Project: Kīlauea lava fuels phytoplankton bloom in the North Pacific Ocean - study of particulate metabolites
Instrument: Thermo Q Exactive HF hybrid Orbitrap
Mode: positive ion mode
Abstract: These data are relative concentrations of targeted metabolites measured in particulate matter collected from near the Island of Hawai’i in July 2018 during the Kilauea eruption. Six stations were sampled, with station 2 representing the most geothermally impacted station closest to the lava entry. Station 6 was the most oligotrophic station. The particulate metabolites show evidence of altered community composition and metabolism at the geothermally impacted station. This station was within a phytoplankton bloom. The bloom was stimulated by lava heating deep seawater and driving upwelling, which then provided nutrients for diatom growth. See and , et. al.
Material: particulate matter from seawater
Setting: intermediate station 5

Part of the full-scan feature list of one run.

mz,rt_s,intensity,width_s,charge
111.5221,533,5.3e4,5,-
122.5383,534,4.7e4,15,-
144.9706,534,4.3e4,8,-
139.0064,534,3.6e4,5,-
156.9906,534,1.8e5,3,-
277.1798,534,1.1e5,3,-
291.9332,534,3.5e4,64,-
295.1904,534,1.3e5,2,1
230.2479,534,7.8e4,4,-
209.0767,535,7.8e4,11,-
111.0205,535,5.0e5,4,-
95.0496,535,1.7e5,7,-
198.0172,535,3.5e4,3,-
267.1955,536,6.8e4,5,-
111.0205,537,5.1e5,1,-
307.2267,537,2.8e5,3,1
325.2373,537,1.3e5,3,-
289.2162,537,4.1e4,2,-
90.0089,537,3.3e4,9,-
244.2272,538,6.5e4,4,-
249.1485,538,5.1e4,4,-
169.0088,538,7.0e4,19,-
136.1002,538,6.8e4,3,-
311.1853,538,3.7e4,5,-
135.0966,539,8.4e5,3,1
192.0957,539,7.0e5,3,1
193.1021,539,2.5e5,3,1
164.1009,539,5.2e4,3,-
268.1796,539,3.9e4,2,-
111.0205,539,5.3e5,10,-
313.1787,539,2.3e5,3,-
359.2428,539,1.9e5,3,1
134.0903,539,1.4e5,3,-
231.1381,539,4.6e4,3,-
191.0894,539,3.8e4,3,-
274.0896,539,3.8e4,5,-
102.3007,539,3.8e4,9,-
315.1880,539,1.8e5,3,-
307.0965,539,8.7e4,3,-
355.1751,539,5.6e4,5,-
188.5634,540,2.0e5,6,-
268.8813,540,6.2e4,189,-
218.1571,540,3.6e4,42,-
139.0293,540,3.5e4,7,-
123.0459,541,2.7e5,135,-
95.0496,541,1.8e5,2,-
141.0139,541,9.5e4,349,-
141.9834,541,4.1e4,6,-
188.5633,542,2.1e5,2,-
122.5568,542,4.6e4,7,-
140.9512,542,3.6e4,31,-
183.9884,542,5.5e4,4,-
118.0472,542,3.4e4,7,-
221.0767,543,8.1e4,14,-
249.1849,543,4.0e4,25,-
197.0201,543,7.0e4,36,-
166.9908,543,6.4e4,287,-
112.0374,543,4.4e4,6,-
179.1260,543,3.6e4,20,-
156.9906,543,1.9e5,4,-
181.0477,543,1.6e5,102,-
318.2810,543,6.0e4,4,-
274.0349,543,4.8e4,3,-
111.5411,544,4.6e5,21,-
185.0234,544,2.6e5,486,-
188.5634,544,2.4e5,5,-
113.0359,544,1.4e5,15,-
212.0323,544,9.0e4,261,-
111.5380,544,8.0e4,4,-
256.2633,544,6.6e4,4,-
178.1226,544,2.2e5,863,-
95.0496,544,2.1e5,3,-
167.9985,544,1.8e5,484,-
195.9935,544,1.7e5,507,-
98.9951,544,9.5e4,404,-
102.0917,544,7.9e4,15,-
296.2559,544,4.6e4,3,-
183.9882,544,3.9e4,2,-
277.2811,544,3.4e4,2,-
114.0174,544,3.4e4,9,-
92.5228,544,3.3e4,31,-
198.0172,544,3.7e4,2,-
275.4504,544,8.1e4,2,-
143.5621,544,3.5e4,25,-
186.2216,545,1.3e5,5,1
209.0767,545,9.9e4,6,-
273.1055,545,8.6e4,4,-
275.4490,545,8.2e4,4,-
143.0108,545,2.9e5,421,-
157.0285,545,2.7e5,362,-
222.6195,545,8.4e4,6,-
174.0335,545,8.3e4,315,-
104.5324,545,8.1e4,8,-
102.0275,545,8.0e4,8,-
144.9709,545,4.0e4,4,-
147.0077,545,3.9e4,29,-
179.0140,545,3.8e4,9,-
95.0496,545,1.6e5,2,-
222.6207,545,8.6e4,14,-
319.1540,545,4.9e4,2,-
141.9834,545,4.5e4,3,-
150.9958,545,3.9e4,60,-
156.9906,546,1.9e5,3,-
182.0403,546,3.4e4,16,-
215.9799,546,2.4e5,94,-
199.9879,546,8.4e5,60,-
209.5729,547,3.5e4,32,-
304.6903,547,4.3e4,11,-
382.0566,547,3.5e4,4,-
272.2220,547,5.8e4,3,-
141.9834,547,3.5e4,1,-
101.9799,547,3.4e4,286,-
393.2860,548,7.0e5,3,1
376.2595,548,6.6e5,3,1
421.3174,548,1.3e5,3,-
398.2415,548,7.3e4,3,1
254.2115,548,5.7e4,2,-
95.0496,548,1.8e5,2,-
111.0205,548,5.0e5,9,-
102.0916,549,7.0e4,2,-
183.9884,549,4.4e4,6,-
131.0350,549,4.0e4,46,-
422.3205,549,3.4e4,3,-
227.2005,549,1.2e5,3,1
109.0420,549,1.0e5,231,-
209.1900,549,5.7e4,5,-
141.9833,549,4.3e4,2,-
325.2373,550,4.9e4,2,-
259.1904,551,3.8e4,2,-
102.0410,551,8.5e4,35,-
111.5221,551,4.9e4,7,-
122.5576,551,4.4e4,6,-
99.0141,551,3.6e4,19,-
222.6221,552,4.5e4,7,-
195.0200,552,3.5e4,68,-
181.1223,552,3.3e4,14,-
297.2061,552,3.9e4,3,-
318.3003,552,5.0e5,3,1
156.9906,552,2.0e5,7,-
102.0273,552,8.4e4,8,-
122.5386,552,4.7e4,9,-
144.9694,552,4.1e4,16,-
139.0050,552,3.4e4,14,-
102.0917,553,6.5e4,4,-
267.1227,553,3.5e4,3,-
341.1959,553,5.2e4,3,-
295.1904,554,1.1e5,3,1
288.2533,554,6.2e4,3,-
141.9834,554,4.9e4,7,-
140.0149,555,9.7e4,321,-
321.2425,555,6.5e4,2,-
220.0788,555,3.7e4,14,-
122.5565,555,4.0e4,9,-
110.5220,556,7.1e5,551,-
111.0205,556,5.3e5,4,-
188.5634,557,2.1e5,9,-
94.5460,557,2.0e5,27,-
156.9906,557,1.7e5,3,-
244.2635,557,7.9e4,4,-
167.5484,557,7.7e4,26,-
222.6197,558,6.3e4,11,-
183.9885,558,5.4e4,14,-
111.5219,558,4.9e4,4,-
114.0174,558,4.1e4,33,-
140.0212,558,4.9e5,451,-
188.5634,558,2.1e5,3,-
415.2116,558,7.1e4,3,-
181.0477,558,1.8e5,249,-
224.0117,558,1.5e5,419,-
94.5466,559,1.9e5,9,-
135.0965,559,4.4e4,3,-
111.0205,559,4.9e5,5,-
158.0029,560,3.5e5,9,-
209.0767,560,9.6e4,5,-
92.5228,560,3.5e4,36,-
102.3006,560,3.4e4,2,-
111.5219,560,4.7e4,4,-
327.8772,560,3.8e4,51,-
188.5634,561,1.8e5,2,-
200.2372,561,3.9e4,4,-
321.2424,561,1.0e5,4,1
141.9834,561,3.7e4,5,-
272.2584,561,9.1e5,4,1
95.0496,562,1.8e5,3,-
254.2478,562,8.3e4,3,-
156.9906,562,1.8e5,3,-
94.5460,562,1.7e5,6,-
209.1900,562,3.6e4,2,-
184.0373,562,8.5e4,188,-
227.2005,562,6.5e4,3,-
226.1802,562,5.4e4,3,-
180.1746,562,4.2e4,2,-
99.0141,562,3.5e4,7,-
113.5176,562,3.4e4,8,-
141.9835,563,4.5e4,3,-
274.0896,563,3.9e4,10,-
111.0205,563,4.8e5,4,-
182.1014,563,5.5e4,2,-
111.5221,563,4.8e4,3,-
221.0766,563,3.8e4,2,-
